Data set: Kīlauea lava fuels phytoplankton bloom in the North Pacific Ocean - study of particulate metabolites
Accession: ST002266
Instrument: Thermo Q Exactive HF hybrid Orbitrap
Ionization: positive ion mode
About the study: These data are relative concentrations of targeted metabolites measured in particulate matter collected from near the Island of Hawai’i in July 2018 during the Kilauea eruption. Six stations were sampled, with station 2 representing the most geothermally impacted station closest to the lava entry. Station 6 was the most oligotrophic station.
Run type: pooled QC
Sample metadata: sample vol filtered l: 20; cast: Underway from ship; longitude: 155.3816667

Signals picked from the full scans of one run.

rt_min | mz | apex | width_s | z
0.69 | 746.5381 | 3.5e5 | 1 | -
0.69 | 150.9323 | 7.6e5 | 2 | -
0.69 | 638.6532 | 7.6e5 | 1 | -
0.69 | 406.7724 | 7.3e5 | 1 | -
0.69 | 466.7284 | 7.3e5 | 2 | -
0.69 | 277.0980 | 7.1e5 | 3 | -
0.69 | 350.8108 | 6.9e5 | 2 | -
0.69 | 246.8522 | 6.8e5 | 4 | -
0.69 | 396.7896 | 6.8e5 | 2 | -
0.69 | 328.8201 | 6.7e5 | 3 | -
0.69 | 234.8936 | 6.5e5 | 1 | -
0.69 | 194.9281 | 6.4e5 | 2 | -
0.69 | 614.6616 | 6.4e5 | 2 | -
0.69 | 556.7029 | 6.2e5 | 1 | -
0.69 | 612.6645 | 5.8e5 | 2 | -
0.69 | 622.6332 | 5.6e5 | 1 | -
0.69 | 632.6619 | 5.4e5 | 1 | -
0.69 | 494.7501 | 5.1e5 | 1 | -
0.69 | 672.6200 | 5.0e5 | 1 | -
0.69 | 210.9056 | 4.2e5 | 2 | -
0.69 | 203.0525 | 4.0e5 | 1 | -
0.69 | 124.0371 | 3.9e5 | 11 | -
0.70 | 365.1054 | 7.7e5 | 2 | -
0.70 | 272.9442 | 7.4e5 | 1 | -
0.70 | 290.8664 | 6.9e5 | 4 | -
0.70 | 498.7443 | 6.9e5 | 1 | -
0.70 | 554.7059 | 6.4e5 | 2 | -
0.70 | 702.6462 | 5.7e5 | 1 | -
0.70 | 268.8642 | 5.2e5 | 2 | -
0.70 | 388.8615 | 5.2e5 | 1 | -
0.70 | 220.9344 | 4.7e5 | 2 | -
0.70 | 205.0682 | 4.4e5 | 2 | -
0.70 | 250.0506 | 3.8e5 | 2 | -
0.70 | 277.0893 | 6.0e5 | 2 | -
0.70 | 348.8250 | 5.1e5 | 3 | -
0.70 | 232.9078 | 5.0e5 | 2 | -
0.70 | 192.0243 | 4.3e5 | 2 | -
0.70 | 406.7838 | 4.3e5 | 3 | -
0.70 | 214.0062 | 3.6e5 | 2 | -
0.71 | 170.0683 | 4.1e5 | 1 | -
0.71 | 408.7808 | 3.1e5 | 5 | -
0.71 | 122.1084 | 5.9e5 | 2 | -
0.71 | 371.0092 | 5.5e5 | 2 | -
0.71 | 129.0660 | 4.6e5 | 2 | -
0.71 | 484.6357 | 3.5e5 | 3 | -
0.71 | 130.0500 | 3.3e5 | 2 | -
0.71 | 428.9680 | 3.3e5 | 2 | -
0.71 | 346.8883 | 2.6e5 | 6 | -
0.71 | 472.6525 | 2.4e5 | 3 | -
0.71 | 430.9650 | 2.0e5 | 1 | -
0.72 | 112.0509 | 7.8e5 | 2 | -
0.72 | 338.7965 | 7.7e5 | 6 | -
0.72 | 148.0968 | 5.6e5 | 2 | -
0.72 | 456.7108 | 5.5e5 | 4 | -
0.72 | 586.5724 | 4.4e5 | 3 | -
0.72 | 366.7218 | 4.3e5 | 4 | -
0.72 | 584.5754 | 4.2e5 | 3 | -
0.72 | 119.0835 | 4.1e5 | 2 | -
0.72 | 530.6111 | 3.8e5 | 2 | -
0.72 | 368.7187 | 3.6e5 | 4 | -
0.72 | 458.7078 | 3.6e5 | 4 | -
0.72 | 700.4928 | 3.4e5 | 2 | -
0.72 | 194.8783 | 3.3e5 | 6 | -
0.72 | 514.6694 | 3.2e5 | 4 | -
0.72 | 668.5223 | 3.1e5 | 2 | -
0.72 | 642.5341 | 3.0e5 | 3 | -
0.72 | 704.4871 | 3.0e5 | 2 | -
0.72 | 516.6664 | 3.0e5 | 4 | -
0.72 | 219.8914 | 2.8e5 | 5 | -
0.72 | 209.0478 | 2.7e5 | 2 | -
0.72 | 574.6251 | 2.6e5 | 4 | -
0.72 | 588.5697 | 2.4e5 | 2 | -
0.72 | 464.6640 | 2.3e5 | 3 | -
0.72 | 572.6281 | 2.2e5 | 3 | -
0.72 | 540.5969 | 2.2e5 | 3 | -
0.72 | 182.0941 | 2.2e5 | 1 | -
0.72 | 137.9982 | 2.0e5 | 7 | -
0.72 | 173.0921 | 6.0e5 | 3 | -
0.72 | 293.7856 | 3.5e5 | 2 | -
0.72 | 582.5785 | 3.4e5 | 2 | -
0.72 | 644.5311 | 3.3e5 | 2 | -
0.72 | 454.7137 | 3.2e5 | 4 | -
0.72 | 231.8747 | 3.2e5 | 6 | -
0.72 | 424.6801 | 3.2e5 | 4 | -
0.72 | 542.5936 | 2.8e5 | 3 | -
0.72 | 252.8369 | 2.8e5 | 5 | -
0.72 | 482.6385 | 2.8e5 | 3 | -
0.72 | 189.1234 | 2.8e5 | 4 | -
0.72 | 238.8531 | 2.7e5 | 6 | -
0.72 | 414.6937 | 2.7e5 | 3 | -
0.72 | 192.1230 | 2.4e5 | 3 | -
0.72 | 103.0508 | 2.2e5 | 6 | -
0.72 | 522.6226 | 2.0e5 | 2 | -
0.72 | 486.6326 | 1.9e5 | 4 | -
0.73 | 224.8762 | 6.8e5 | 7 | -
0.73 | 333.1293 | 5.8e5 | 2 | -
0.73 | 180.8944 | 4.7e5 | 8 | -
0.73 | 138.9735 | 4.0e5 | 2 | -
0.73 | 94.0059 | 3.5e5 | 10 | -
0.73 | 160.0178 | 3.2e5 | 7 | -
0.73 | 426.6773 | 3.0e5 | 3 | -
0.73 | 250.8398 | 2.8e5 | 3 | -
0.73 | 342.7905 | 2.8e5 | 5 | -
0.73 | 119.9877 | 2.5e5 | 6 | -
0.73 | 114.0777 | 2.2e5 | 1 | -
0.73 | 231.9709 | 2.2e5 | 5 | -
0.73 | 386.7864 | 2.2e5 | 5 | -
0.73 | 396.7367 | 2.0e5 | 3 | -
0.73 | 512.6727 | 1.8e5 | 3 | -
0.73 | 152.0325 | 1.6e5 | 6 | -
0.73 | 279.9010 | 1.6e5 | 4 | -
0.73 | 340.7934 | 7.8e5 | 8 | -
0.73 | 212.0740 | 6.9e5 | 47 | -
0.73 | 398.7522 | 6.8e5 | 5 | -
0.73 | 396.7551 | 5.2e5 | 7 | -
0.73 | 336.8595 | 4.3e5 | 7 | -
0.73 | 124.0871 | 4.1e5 | 6 | -
0.73 | 233.8717 | 3.1e5 | 6 | -
0.73 | 190.8482 | 2.9e5 | 7 | -
0.73 | 112.0065 | 2.9e5 | 8 | -
0.73 | 262.9327 | 2.4e5 | 7 | -
0.73 | 129.0227 | 2.4e5 | 10 | -
0.73 | 291.8305 | 2.1e5 | 5 | -
0.73 | 442.7482 | 2.0e5 | 4 | -
0.73 | 502.7041 | 1.9e5 | 4 | -
0.73 | 452.7770 | 1.8e5 | 2 | -
0.73 | 210.8558 | 1.8e5 | 6 | -
0.73 | 304.9138 | 1.7e5 | 4 | -
0.73 | 454.7741 | 1.6e5 | 2 | -
0.73 | 111.0808 | 1.4e5 | 18 | -
0.73 | 281.8978 | 1.4e5 | 3 | -
0.73 | 340.7752 | 1.3e5 | 2 | -
0.73 | 105.0037 | 1.3e5 | 8 | -
0.74 | 187.1078 | 5.4e5 | 2 | -
0.74 | 267.0952 | 3.8e5 | 2 | -
0.74 | 166.9163 | 3.4e5 | 7 | -
0.74 | 142.0073 | 3.2e5 | 7 | -
0.74 | 93.0219 | 3.2e5 | 6 | -
0.74 | 270.9644 | 3.0e5 | 7 | -
0.74 | 125.1303 | 2.6e5 | 2 | -
0.74 | 115.0757 | 2.3e5 | 11 | -
0.74 | 158.1037 | 2.3e5 | 2 | -
0.74 | 97.0652 | 1.8e5 | 60 | -
0.74 | 294.8850 | 1.7e5 | 5 | -
0.74 | 194.0594 | 1.6e5 | 6 | -
0.74 | 446.7424 | 1.5e5 | 4 | -
0.74 | 233.9682 | 1.3e5 | 3 | -
0.74 | 133.0319 | 8.3e5 | 3 | -
0.74 | 149.0631 | 5.5e5 | 2 | -
0.74 | 174.1125 | 3.9e5 | 3 | -
0.74 | 454.9782 | 2.7e5 | 2 | -
0.74 | 185.0921 | 2.5e5 | 2 | -
0.74 | 229.1548 | 2.3e5 | 3 | -
0.74 | 247.9484 | 1.9e5 | 8 | -
0.74 | 196.0039 | 1.5e5 | 1 | -
0.74 | 171.0992 | 1.4e5 | 10 | -
0.74 | 196.8754 | 1.3e5 | 2 | -
0.74 | 504.7015 | 1.3e5 | 2 | -
0.75 | 102.0918 | 7.1e5 | 24 | -
0.75 | 251.9400 | 7.0e5 | 9 | -
0.75 | 278.9009 | 6.2e5 | 7 | -
0.75 | 228.9240 | 5.6e5 | 10 | -
0.75 | 139.1428 | 5.1e5 | 2 | -
0.75 | 246.9553 | 5.1e5 | 6 | -
0.75 | 348.0704 | 4.7e5 | 2 | -
0.75 | 369.0507 | 4.1e5 | 4 | -
0.75 | 256.9841 | 3.7e5 | 5 | -
0.75 | 191.0737 | 3.6e5 | 2 | -
0.75 | 204.1231 | 3.5e5 | 3 | -
0.75 | 396.8154 | 3.1e5 | 6 | -
0.75 | 130.0864 | 3.1e5 | 4 | -
0.75 | 444.7453 | 2.9e5 | 5 | -
0.75 | 370.0526 | 2.9e5 | 2 | -
0.75 | 229.0428 | 2.8e5 | 2 | -
0.75 | 125.0963 | 1.9e5 | 40 | -
0.75 | 127.0755 | 1.6e5 | 43 | -
0.75 | 311.8171 | 1.5e5 | 4 | -
0.75 | 302.9168 | 1.3e5 | 2 | -
0.76 | 268.8721 | 5.9e5 | 8 | -
0.76 | 180.0730 | 5.8e5 | 23 | -
0.76 | 244.9581 | 5.4e5 | 6 | -
0.76 | 223.0635 | 4.3e5 | 3 | -
0.76 | 158.0812 | 4.2e5 | 3 | -
0.76 | 291.1050 | 4.1e5 | 3 | -
0.76 | 394.8182 | 3.6e5 | 6 | -
0.76 | 391.0326 | 3.1e5 | 3 | -
0.76 | 270.8693 | 2.6e5 | 7 | -
0.76 | 129.0911 | 2.0e5 | 15 | -
0.76 | 284.8497 | 2.0e5 | 8 | -
0.76 | 339.9962 | 1.9e5 | 2 | -
0.76 | 214.9426 | 1.9e5 | 8 | -
0.76 | 338.8568 | 1.9e5 | 7 | -
0.76 | 384.7894 | 1.8e5 | 5 | -
0.76 | 413.0146 | 1.8e5 | 3 | -
0.76 | 273.0945 | 1.5e5 | 3 | -
0.76 | 141.0910 | 1.4e5 | 55 | -
0.76 | 183.0364 | 1.3e5 | 6 | -
0.76 | 163.0116 | 1.3e5 | 4 | -
0.76 | 239.0949 | 1.2e5 | 3 | -
0.76 | 313.8141 | 1.2e5 | 4 | -
